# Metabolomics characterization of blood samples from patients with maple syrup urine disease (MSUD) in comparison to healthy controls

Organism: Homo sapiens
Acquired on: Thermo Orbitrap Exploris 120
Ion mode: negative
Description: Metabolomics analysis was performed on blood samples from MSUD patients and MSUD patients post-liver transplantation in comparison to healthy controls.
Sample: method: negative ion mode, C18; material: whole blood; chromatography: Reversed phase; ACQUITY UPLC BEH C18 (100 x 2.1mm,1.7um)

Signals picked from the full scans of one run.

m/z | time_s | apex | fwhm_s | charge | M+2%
197.796 | 378 | 9.4e5 | 6 | - | -
735.520 | 378 | 8.6e5 | 7 | - | -
195.800 | 378 | 6.7e5 | 14 | - | -
183.013 | 378 | 6.0e5 | 9 | - | -
711.503 | 378 | 5.5e5 | 5 | - | -
399.116 | 378 | 3.5e5 | 3 | - | -
857.518 | 378 | 3.1e5 | 12 | - | -
714.507 | 379 | 2.1e6 | 6 | 1 | -
465.309 | 379 | 7.3e5 | 2 | - | -
209.094 | 379 | 6.5e5 | 13 | - | -
815.518 | 379 | 6.4e5 | 11 | - | -
510.236 | 379 | 6.0e5 | 3 | - | -
393.171 | 379 | 5.3e5 | 4 | - | -
563.270 | 379 | 4.0e5 | 4 | - | -
356.226 | 379 | 3.9e5 | 3 | - | -
397.307 | 379 | 3.8e5 | 2 | - | -
108.901 | 379 | 3.1e6 | 6 | - | -
791.518 | 379 | 1.6e6 | 10 | 1 | -
522.283 | 379 | 1.5e6 | 5 | 1 | -
536.252 | 379 | 1.4e6 | 2 | 1 | 27
218.965 | 379 | 4.6e5 | 10 | - | -
849.477 | 379 | 2.9e5 | 2 | - | -
80.916 | 380 | 3.7e6 | 13 | - | -
257.212 | 380 | 3.2e6 | 3 | 1 | -
738.484 | 380 | 2.9e6 | 8 | 1 | 39
295.227 | 380 | 1.3e6 | 3 | 1 | -
301.217 | 380 | 1.0e6 | 2 | - | -
337.205 | 380 | 5.2e5 | 5 | - | -
822.459 | 380 | 4.8e5 | 8 | 1 | 89
120.927 | 380 | 4.0e5 | 26 | - | -
134.865 | 380 | 2.2e6 | 4 | - | -
281.248 | 380 | 1.2e6 | 6 | - | -
688.492 | 380 | 1.0e6 | 7 | 1 | -
342.265 | 380 | 7.2e5 | 2 | - | -
832.487 | 380 | 3.2e5 | 3 | - | -
748.512 | 381 | 2.0e6 | 7 | 1 | -
283.228 | 381 | 1.0e6 | 2 | - | -
483.272 | 381 | 7.5e5 | 5 | - | -
118.926 | 381 | 5.2e5 | 6 | - | -
685.529 | 381 | 4.4e5 | 6 | - | -
156.865 | 381 | 3.5e6 | 7 | - | -
151.873 | 381 | 2.1e6 | 27 | - | -
571.288 | 381 | 1.8e6 | 5 | 1 | -
365.206 | 381 | 8.3e5 | 2 | - | -
549.312 | 381 | 6.9e5 | 2 | - | -
303.094 | 381 | 2.9e5 | 8 | - | -
540.330 | 381 | 3.9e6 | 3 | 1 | -
363.209 | 381 | 3.0e6 | 2 | - | -
494.241 | 381 | 2.9e6 | 3 | 1 | 26
340.285 | 381 | 1.6e6 | 3 | - | -
521.260 | 381 | 1.2e6 | 3 | - | -
490.070 | 381 | 1.0e6 | 2 | - | -
488.073 | 381 | 9.9e5 | 2 | - | -
403.281 | 381 | 9.0e5 | 3 | - | -
197.818 | 381 | 7.6e5 | 11 | - | -
277.123 | 381 | 7.1e5 | 4 | - | -
199.858 | 381 | 6.8e5 | 16 | - | -
158.862 | 381 | 5.0e5 | 10 | - | -
552.200 | 381 | 4.1e5 | 4 | - | -
504.270 | 381 | 4.0e5 | 2 | - | -
362.237 | 381 | 3.1e5 | 3 | - | -
566.345 | 382 | 3.3e6 | 4 | 1 | 9
597.304 | 382 | 3.0e6 | 6 | 1 | -
388.252 | 382 | 2.1e6 | 5 | 1 | -
583.336 | 382 | 1.2e6 | 5 | - | -
712.468 | 382 | 5.3e5 | 4 | - | -
407.187 | 382 | 5.0e5 | 5 | - | -
510.215 | 382 | 4.6e5 | 2 | - | -
466.293 | 382 | 3.7e5 | 8 | - | -
329.186 | 382 | 2.3e6 | 2 | 1 | 29
397.158 | 382 | 1.7e6 | 6 | 1 | 33
356.280 | 382 | 1.6e6 | 3 | - | -
424.177 | 382 | 7.7e5 | 5 | - | -
520.257 | 382 | 5.7e5 | 3 | - | -
91.019 | 382 | 5.5e5 | 23 | - | -
614.275 | 382 | 3.3e5 | 3 | - | -
396.092 | 383 | 1.6e6 | 2 | - | -
398.089 | 383 | 1.2e6 | 2 | - | -
800.544 | 383 | 1.1e6 | 7 | 1 | -
432.069 | 383 | 6.9e5 | 2 | - | -
130.050 | 383 | 3.6e5 | 22 | - | -
103.039 | 383 | 3.2e5 | 5 | - | -
406.263 | 383 | 3.5e6 | 5 | 1 | -
303.233 | 383 | 3.3e6 | 3 | 1 | -
181.837 | 383 | 3.0e6 | 2 | - | -
360.239 | 383 | 2.2e6 | 2 | - | -
169.863 | 383 | 2.0e6 | 2 | - | -
171.860 | 383 | 1.3e6 | 2 | - | -
367.264 | 383 | 1.2e6 | 2 | - | -
251.238 | 383 | 1.2e6 | 2 | - | -
183.834 | 383 | 1.1e6 | 10 | - | -
360.267 | 383 | 8.3e5 | 2 | - | -
134.888 | 383 | 7.9e5 | 11 | - | -
158.967 | 383 | 6.0e5 | 4 | - | -
179.892 | 383 | 4.7e5 | 4 | - | -
793.519 | 383 | 4.3e5 | 7 | - | -
115.915 | 383 | 4.0e5 | 5 | - | -
280.265 | 383 | 3.9e5 | 3 | - | -
393.259 | 383 | 3.1e5 | 2 | - | -
134.896 | 384 | 2.5e6 | 7 | - | -
358.242 | 384 | 2.4e6 | 2 | - | -
139.006 | 384 | 1.7e6 | 59 | - | -
335.217 | 384 | 1.6e6 | 3 | - | -
134.921 | 384 | 1.2e6 | 17 | - | -
329.248 | 384 | 9.4e5 | 4 | - | -
384.257 | 384 | 7.0e5 | 2 | - | -
378.278 | 384 | 6.6e5 | 2 | - | -
102.931 | 384 | 6.6e5 | 17 | - | -
97.930 | 384 | 5.5e5 | 17 | - | -
778.558 | 384 | 4.9e5 | 19 | - | -
394.218 | 384 | 4.8e5 | 4 | - | -
353.142 | 384 | 4.0e5 | 3 | - | -
102.937 | 384 | 3.1e5 | 5 | - | -
790.514 | 384 | 1.9e6 | 8 | - | -
365.246 | 384 | 1.0e6 | 3 | - | -
253.217 | 384 | 6.8e5 | 6 | - | -
367.243 | 384 | 5.4e5 | 2 | - | -
866.547 | 384 | 5.3e5 | 3 | - | -
157.907 | 384 | 4.7e5 | 12 | - | -
883.533 | 384 | 4.2e5 | 26 | - | -
834.523 | 384 | 4.1e5 | 11 | - | -
365.225 | 384 | 3.7e5 | 3 | - | -
450.298 | 385 | 1.9e6 | 3 | - | -
840.531 | 385 | 6.5e5 | 5 | - | -
740.522 | 385 | 5.1e5 | 7 | 1 | -
70.945 | 385 | 4.3e5 | 4 | - | -
770.529 | 385 | 4.2e5 | 7 | - | -
138.889 | 385 | 1.2e6 | 7 | - | -
321.220 | 385 | 1.2e6 | 3 | - | -
768.532 | 385 | 6.7e5 | 8 | - | -
353.215 | 385 | 6.3e5 | 7 | - | -
850.559 | 385 | 3.4e5 | 7 | - | -
279.233 | 385 | 3.3e5 | 3 | - | -
540.264 | 385 | 2.9e5 | 2 | - | -
117.928 | 386 | 3.1e6 | 8 | 1 | -
133.923 | 386 | 2.4e6 | 13 | - | -
114.933 | 386 | 1.4e6 | 16 | - | -
538.267 | 386 | 7.4e5 | 3 | - | -
90.987 | 386 | 5.2e5 | 29 | - | -
367.231 | 386 | 4.9e5 | 4 | - | -
621.333 | 386 | 4.9e5 | 3 | - | -
160.805 | 386 | 4.7e5 | 10 | - | -
323.217 | 386 | 4.5e5 | 2 | - | -
348.239 | 386 | 3.3e5 | 3 | - | -
440.074 | 386 | 3.1e5 | 4 | - | -
386.715 | 386 | 3.1e5 | 4 | - | -
833.518 | 386 | 7.5e5 | 9 | - | -
210.949 | 386 | 6.6e5 | 6 | - | -
342.733 | 386 | 6.1e5 | 13 | - | -
136.920 | 386 | 5.2e5 | 12 | - | -
118.899 | 386 | 4.6e5 | 14 | - | -
311.259 | 386 | 4.3e5 | 2 | - | -
98.948 | 386 | 4.0e5 | 10 | - | -
152.871 | 386 | 3.9e5 | 11 | - | -
257.819 | 386 | 3.7e5 | 6 | - | -
178.843 | 386 | 3.5e5 | 12 | - | -
360.704 | 386 | 2.9e5 | 11 | - | -
489.298 | 386 | 2.9e5 | 4 | - | -
325.275 | 387 | 1.9e6 | 2 | - | -
604.363 | 387 | 1.9e6 | 2 | 1 | -
551.328 | 387 | 1.1e6 | 2 | - | -
98.938 | 387 | 9.9e5 | 5 | - | -
381.246 | 387 | 5.0e5 | 8 | - | -
400.692 | 387 | 4.2e5 | 13 | - | -
116.904 | 387 | 3.9e5 | 28 | - | -
153.834 | 387 | 3.7e5 | 14 | - | -
305.248 | 387 | 3.5e5 | 3 | - | -
170.863 | 387 | 3.2e5 | 3 | - | -
183.930 | 387 | 3.0e5 | 3 | - | -
171.860 | 387 | 1.1e6 | 10 | - | -
197.797 | 387 | 7.5e5 | 10 | - | -
700.528 | 387 | 5.9e5 | 5 | - | -
141.867 | 387 | 4.7e5 | 9 | - | -
146.958 | 387 | 3.9e5 | 10 | - | -
418.663 | 387 | 3.7e5 | 10 | - | -
138.895 | 387 | 3.5e5 | 7 | - | -
384.718 | 387 | 3.0e5 | 4 | - | -
773.533 | 388 | 6.1e5 | 18 | - | -
209.949 | 388 | 3.3e6 | 10 | - | -
197.857 | 388 | 1.3e6 | 8 | - | -
210.842 | 388 | 1.2e6 | 16 | - | -
524.298 | 388 | 1.0e6 | 4 | - | -
184.927 | 388 | 6.8e5 | 11 | - | -
199.855 | 388 | 5.9e5 | 15 | - | -
211.946 | 388 | 4.8e5 | 12 | - | -
197.799 | 388 | 4.8e5 | 4 | - | -
340.736 | 388 | 3.9e5 | 12 | - | -
125.872 | 388 | 3.5e5 | 12 | - | -
197.818 | 389 | 7.2e5 | 2 | - | -
423.327 | 389 | 6.7e5 | 2 | - | -
298.752 | 389 | 4.5e5 | 12 | - | -
402.689 | 389 | 3.9e5 | 12 | - | -
284.775 | 389 | 1.5e6 | 14 | - | -
195.758 | 389 | 9.7e5 | 7 | - | -
224.819 | 389 | 6.9e5 | 14 | - | -
522.272 | 389 | 6.2e5 | 2 | - | -
321.814 | 389 | 4.1e5 | 3 | - | -
293.179 | 389 | 3.5e5 | 8 | - | -
335.236 | 390 | 3.5e6 | 3 | 1 | 27
362.254 | 390 | 1.4e6 | 2 | - | -
